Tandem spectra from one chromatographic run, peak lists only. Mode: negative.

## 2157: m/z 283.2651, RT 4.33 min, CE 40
- big peaks [over 20%]: 283.2650
- small peaks [up to 5%]: 98.9850

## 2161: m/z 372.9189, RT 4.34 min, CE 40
- big peaks [over 20%]: 59.0140 174.9330 236.9736
- mid-size peaks [5 to 20%]: 241.7736 358.0188 80.9667 73.8855 62.0446

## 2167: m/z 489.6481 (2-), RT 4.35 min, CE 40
- big peaks [over 20%]: 120.0584 773.4301 918.6474 76.1511 307.8274 96.6071 154.0041 291.6877 342.5726 241.7457 80.2087 142.0929

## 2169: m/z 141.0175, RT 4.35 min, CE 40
- big peaks [over 20%]: 59.0140
- mid-size peaks [5 to 20%]: 113.0932 107.0305

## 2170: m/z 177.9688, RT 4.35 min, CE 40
- big peaks [over 20%]: 59.0141
- small peaks [up to 5%]: 90.9238 91.9320

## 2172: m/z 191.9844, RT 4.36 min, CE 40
- big peaks [over 20%]: 59.0141
- mid-size peaks [5 to 20%]: 107.9266
- small peaks [up to 5%]: 90.9241

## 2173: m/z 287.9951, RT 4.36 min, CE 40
- big peaks [over 20%]: 59.0141
- mid-size peaks [5 to 20%]: 227.9747 159.0770 102.3504 59.6784

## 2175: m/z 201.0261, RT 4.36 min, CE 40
- big peaks [over 20%]: 59.0141 99.9262
- mid-size peaks [5 to 20%]: 201.0264 158.8936 159.8945
- small peaks [up to 5%]: 157.0359 100.9262 159.0161

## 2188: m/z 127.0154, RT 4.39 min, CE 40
- big peaks [over 20%]: 67.2565 53.5677 55.4054 61.1813 60.9486 69.3137

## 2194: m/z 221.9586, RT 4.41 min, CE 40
- big peaks [over 20%]: 59.0141 177.9684
- mid-size peaks [5 to 20%]: 93.9263 102.6874 102.4228 65.1833 105.6017

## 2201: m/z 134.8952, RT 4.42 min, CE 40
- big peaks [over 20%]: 134.8951
- small peaks [up to 5%]: 99.9259

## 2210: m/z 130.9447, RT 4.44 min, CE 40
- big peaks [over 20%]: 115.9208 79.2022 89.9258 127.1252 60.3571 61.6473

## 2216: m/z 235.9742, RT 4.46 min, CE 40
- big peaks [over 20%]: 59.0140
- mid-size peaks [5 to 20%]: 191.9846
- small peaks [up to 5%]: 235.9744 208.9509

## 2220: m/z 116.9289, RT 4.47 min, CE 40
- big peaks [over 20%]: 116.9289 99.9261
- small peaks [up to 5%]: 100.9262

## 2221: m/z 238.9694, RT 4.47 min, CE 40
- big peaks [over 20%]: 59.0141 116.9290 194.9068
- mid-size peaks [5 to 20%]: 142.9254 176.8960 220.9035
- small peaks [up to 5%]: 211.9462 195.9059 152.9331 238.9711 61.0183 110.9223 194.9282 117.9293 154.1112

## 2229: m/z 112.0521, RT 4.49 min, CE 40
- big peaks [over 20%]: 112.0520
- small peaks [up to 5%]: 58.3054 60.0819 101.5760 56.7792 80.2063

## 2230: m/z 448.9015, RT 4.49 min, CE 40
- big peaks [over 20%]: 406.8959 346.8675 116.4503 109.3969 92.4018

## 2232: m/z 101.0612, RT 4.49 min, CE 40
- big peaks [over 20%]: 101.0612 99.9261 100.9262
- mid-size peaks [5 to 20%]: 100.9336

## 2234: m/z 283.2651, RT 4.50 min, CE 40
- big peaks [over 20%]: 283.2651
- small peaks [up to 5%]: 283.3402 283.3027 283.1722

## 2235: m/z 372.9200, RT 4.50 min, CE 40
- big peaks [over 20%]: 59.0141 174.9339 236.9756
- mid-size peaks [5 to 20%]: 73.0689 320.0246 100.9519 115.9217 83.0028 177.9510

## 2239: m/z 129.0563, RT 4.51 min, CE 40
- big peaks [over 20%]: 73.8262

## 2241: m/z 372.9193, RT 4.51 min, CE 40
- big peaks [over 20%]: 59.0141 50.3362
- mid-size peaks [5 to 20%]: 368.8383 127.3301 174.9348 68.3611 69.3986 72.1249

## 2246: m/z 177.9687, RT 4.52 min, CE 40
- big peaks [over 20%]: 59.0141
- mid-size peaks [5 to 20%]: 90.9239

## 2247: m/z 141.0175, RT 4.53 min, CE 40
- big peaks [over 20%]: 59.0141
- mid-size peaks [5 to 20%]: 109.4232 50.9071 118.7026 116.4434 98.8210

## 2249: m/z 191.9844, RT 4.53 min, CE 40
- big peaks [over 20%]: 59.0141
- mid-size peaks [5 to 20%]: 107.9265
- small peaks [up to 5%]: 150.9351 90.9240

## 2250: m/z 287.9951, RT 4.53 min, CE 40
- big peaks [over 20%]: 59.0141
- mid-size peaks [5 to 20%]: 227.9729 149.1224 154.3634 66.2772 180.6501 69.4264

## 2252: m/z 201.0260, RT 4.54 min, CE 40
- big peaks [over 20%]: 59.0141 99.9261
- mid-size peaks [5 to 20%]: 201.0267 158.8938
- small peaks [up to 5%]: 157.0361 159.0157 159.8946 100.9262

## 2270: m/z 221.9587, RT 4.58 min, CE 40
- big peaks [over 20%]: 59.0141 177.9680
- mid-size peaks [5 to 20%]: 97.0919

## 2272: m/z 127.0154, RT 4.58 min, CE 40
- big peaks [over 20%]: 91.2354 77.5884 61.5142 55.3669

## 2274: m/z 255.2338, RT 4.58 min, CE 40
- big peaks [over 20%]: 255.2339
- small peaks [up to 5%]: 157.9621

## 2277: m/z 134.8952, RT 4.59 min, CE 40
- big peaks [over 20%]: 134.8951
- mid-size peaks [5 to 20%]: 99.9262
- small peaks [up to 5%]: 92.0258 52.9590

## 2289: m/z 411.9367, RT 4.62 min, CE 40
- big peaks [over 20%]: 59.0140 235.9738 234.9771 99.9269
- mid-size peaks [5 to 20%]: 258.9288 312.7152 356.3074 114.9689

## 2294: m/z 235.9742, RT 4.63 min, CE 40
- big peaks [over 20%]: 59.0140
- mid-size peaks [5 to 20%]: 191.9845 235.9744
- small peaks [up to 5%]: 208.9508

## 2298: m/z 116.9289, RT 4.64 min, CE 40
- big peaks [over 20%]: 116.9289 99.9262
- small peaks [up to 5%]: 100.9263

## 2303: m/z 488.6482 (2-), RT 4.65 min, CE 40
- big peaks [over 20%]: 284.5028 78.0022 400.2873 111.1985 128.0710

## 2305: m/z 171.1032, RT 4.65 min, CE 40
- big peaks [over 20%]: 171.1031
- mid-size peaks [5 to 20%]: 127.1140

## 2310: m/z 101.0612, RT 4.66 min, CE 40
- big peaks [over 20%]: 101.0611 99.9262 100.9264
- mid-size peaks [5 to 20%]: 100.9341

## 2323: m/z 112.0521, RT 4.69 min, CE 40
- big peaks [over 20%]: 112.0520
- small peaks [up to 5%]: 83.8294 53.4206

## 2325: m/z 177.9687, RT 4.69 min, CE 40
- big peaks [over 20%]: 59.0140
- small peaks [up to 5%]: 90.9241 91.9317 177.9682

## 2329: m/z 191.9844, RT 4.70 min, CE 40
- big peaks [over 20%]: 59.0140
- mid-size peaks [5 to 20%]: 107.9270
- small peaks [up to 5%]: 150.9353 191.9842 90.9236

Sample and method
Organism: Mus musculus
Instrument: Thermo Q Exactive HF hybrid Orbitrap
Study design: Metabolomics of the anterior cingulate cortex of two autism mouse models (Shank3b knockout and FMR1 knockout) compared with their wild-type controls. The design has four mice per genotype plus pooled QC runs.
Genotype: Shank3b knockout
Material: anterior cingulate cortex
Sample: chromatography: Reversed phase; Thermo Hypersil GOLD aQ (100 x 2.1mm,1.9um); sample source: Anterior Cingulate Cortex; treatment: KO
Title: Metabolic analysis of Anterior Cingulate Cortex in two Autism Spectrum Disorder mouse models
